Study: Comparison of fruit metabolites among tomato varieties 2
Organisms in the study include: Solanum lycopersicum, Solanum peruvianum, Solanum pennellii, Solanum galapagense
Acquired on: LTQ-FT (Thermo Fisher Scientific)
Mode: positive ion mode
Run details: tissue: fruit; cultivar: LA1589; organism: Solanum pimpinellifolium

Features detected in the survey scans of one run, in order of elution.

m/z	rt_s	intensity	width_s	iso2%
539.617	1532	1.4e4	14	-
195.088	1532	1.2e4	30	-
236.114	1532	6.5e3	45	-
937.239	1534	7.7e4	10	-
1120.727	1534	9.6e3	25	-
236.184	1536	5.4e4	20	-
541.281	1536	2.4e4	57	-
198.185	1536	1.5e4	40	-
607.264	1536	5.7e3	16	-
470.357	1539	8.8e3	14	-
469.347	1539	7.5e3	14	-
619.208	1541	5.3e4	8	-
965.459	1541	3.6e4	8	-
391.284	1543	1.0e4	32	-
892.401	1545	2.9e4	9	-
378.046	1545	6.1e3	9	-
567.249	1546	4.2e4	7	-
235.179	1546	3.2e4	21	-
610.212	1548	1.0e4	52	-
142.097	1550	7.2e4	35	-
236.114	1550	6.5e3	13	-
541.264	1552	6.6e4	9	-
523.253	1552	3.5e4	7	-
308.001	1552	1.4e4	100	-
249.206	1554	3.4e4	12	-
893.344	1554	2.6e4	10	-
235.178	1554	2.1e4	12	-
198.185	1554	1.4e4	8	-
379.038	1556	6.4e4	42	-
266.233	1556	3.4e4	35	-
1118.722	1556	3.1e4	259	-
539.620	1556	1.7e4	18	-
359.748	1556	1.2e4	14	-
545.944	1556	1.1e4	23	-
810.935	1558	1.0e4	52	-
269.813	1558	1.0e4	16	-
224.186	1562	1.9e4	39	-
198.185	1562	1.1e4	8	-
269.809	1562	8.9e3	10	-
143.101	1562	8.4e3	33	-
618.305	1564	6.5e4	8	-
540.604	1564	1.1e4	34	-
314.137	1566	2.9e4	8	-
541.281	1566	2.3e4	78	-
199.029	1566	7.9e3	17	-
324.207	1566	6.6e3	19	-
811.380	1566	6.0e3	20	-
1118.687	1566	5.4e3	18	-
922.411	1570	3.2e4	10	-
198.185	1570	1.5e4	10	-
627.270	1572	3.4e4	8	-
239.212	1572	1.5e4	68	-
207.159	1572	1.4e4	10	-
308.000	1572	1.2e4	15	-
142.097	1575	6.4e4	23	-
812.420	1575	9.3e3	13	-
236.114	1577	8.7e3	25	-
1101.659	1579	7.5e3	23	-
469.354	1581	2.4e4	30	-
1120.727	1581	9.4e3	44	-
523.253	1585	6.7e4	8	-
558.290	1585	5.9e4	8	-
195.087	1585	1.2e4	17	-
377.037	1585	8.0e3	17	-
308.001	1587	1.7e4	72	-
602.310	1589	2.2e4	8	-
610.294	1589	9.4e3	40	-
607.265	1589	8.9e3	23	-
198.185	1590	1.5e4	40	-
469.345	1590	4.2e3	19	-
359.746	1592	1.2e4	13	-
380.042	1592	6.7e3	34	-
142.097	1594	6.6e4	32	-
266.233	1594	3.6e4	17	-
199.029	1594	6.0e3	24	-
344.149	1596	4.0e4	9	-
432.241	1598	3.4e4	9	-
249.206	1598	3.2e4	57	-
609.270	1600	7.0e4	219	-
810.432	1600	1.3e4	89	-
236.184	1602	5.6e4	55	-
269.809	1604	1.1e4	27	-
810.880	1606	1.2e4	107	-
546.278	1608	1.2e4	12	-
359.752	1608	9.6e3	29	-
359.743	1609	1.2e4	15	-
266.232	1611	3.3e4	10	-
641.186	1611	3.1e4	15	-
908.431	1611	2.8e4	23	-
812.419	1615	1.1e4	27	-
540.604	1617	1.2e4	28	-
142.097	1619	6.5e4	36	-
376.042	1621	2.9e4	46	-
235.176	1625	9.5e3	38	-
324.207	1625	6.7e3	11	-
581.175	1629	1.2e4	7	-
235.190	1629	5.2e3	19	-
581.156	1630	4.0e4	9	-
641.249	1630	3.4e4	9	-
143.118	1630	1.5e4	48	-
612.208	1630	8.2e3	25	-
540.931	1630	5.3e3	9	-
198.185	1632	1.6e4	83	-
377.033	1632	4.3e3	19	-
249.206	1634	2.8e4	21	-
810.935	1636	1.0e4	48	-
324.207	1636	7.9e3	44	-
381.035	1638	2.0e4	30	-
359.747	1638	1.1e4	15	-
378.042	1638	1.1e4	21	-
376.045	1638	8.7e3	36	-
207.159	1640	1.4e4	25	-
810.876	1640	1.1e4	19	-
541.281	1642	2.6e4	44	-
539.624	1642	1.1e4	25	-
195.088	1647	9.1e3	65	-
266.233	1649	3.5e4	59	-
611.175	1649	3.1e4	10	-
380.036	1649	9.2e3	29	-
1120.728	1649	8.2e3	26	-
609.270	1651	6.5e4	19	-
249.206	1651	3.0e4	27	-
610.294	1651	1.2e4	69	-
382.029	1653	1.4e4	153	-
142.097	1655	6.2e4	54	-
810.377	1655	1.5e4	162	-
1124.680	1655	1.4e4	61	-
359.749	1655	1.2e4	52	-
236.114	1655	1.1e4	37	-
224.186	1657	1.6e4	61	-
236.184	1659	5.7e4	29	-
309.998	1659	1.6e4	217	-
1140.653	1659	1.2e4	37	-
540.602	1659	1.0e4	8	-
1123.676	1661	2.0e4	169	-
1101.660	1661	5.6e3	17	-
927.366	1663	2.0e4	8	-
812.418	1663	9.5e3	17	-
391.284	1667	8.3e3	37	-
195.087	1667	7.6e3	16	-
469.353	1671	2.7e4	97	-
224.186	1671	1.4e4	36	-
239.212	1673	1.7e4	58	-
539.614	1675	1.2e4	52	-
359.744	1675	1.2e4	16	-
545.943	1675	7.5e3	19	-
378.121	1675	5.5e3	14	-
239.213	1677	1.2e4	10	-
394.318	1677	1.2e4	20	-
1118.689	1677	6.1e3	29	-
249.206	1679	4.0e4	18	-
377.034	1679	6.6e3	18	-
1139.650	1680	1.7e4	90	-
236.186	1680	5.7e3	35	-
142.098	1682	7.8e3	39	-
249.206	1684	3.4e4	11	-
1119.725	1684	2.2e4	231	-
381.035	1684	2.2e4	64	-
607.264	1684	9.1e3	31	-
376.042	1686	2.7e4	23	-
378.042	1686	9.1e3	43	-
195.088	1686	7.8e3	20	-
469.347	1686	6.0e3	15	-
541.281	1690	2.2e4	7	-
810.935	1690	1.1e4	13	-
540.612	1692	7.5e4	280	-
818.912	1692	1.4e4	194	-
470.357	1692	9.0e3	131	-
380.036	1692	7.2e3	13	-
294.264	1694	1.0e4	69	-
207.159	1695	1.5e4	16	-
143.118	1695	1.3e4	54	-
271.188	1700	8.1e3	25	-
811.436	1700	6.6e3	44	-
380.042	1700	5.2e3	38	-
471.222	1702	1.5e4	8	-
266.232	1703	2.7e4	10	-
485.238	1708	2.4e4	8	-
526.264	1708	2.3e4	7	-
611.277	1708	5.7e3	17	-
610.212	1710	7.8e3	24	-
309.997	1712	1.2e4	14	-
382.029	1712	1.2e4	29	-
540.601	1712	1.0e4	14	-
269.809	1713	1.0e4	15	-
142.098	1715	4.5e4	11	-
266.232	1715	3.2e4	11	-
379.031	1715	6.5e3	21	-
379.038	1719	6.4e4	179	-
714.551	1719	9.0e3	15	-
269.811	1719	9.0e3	7	-
266.232	1721	3.4e4	16	-
1103.701	1721	1.7e4	33	-
294.264	1721	9.9e3	21	-
376.042	1723	2.7e4	19	-
539.621	1723	1.3e4	29	-
239.212	1725	1.6e4	59	-
551.351	1725	1.0e4	21	-
541.273	1725	7.6e3	25	-
645.291	1729	5.3e4	10	-
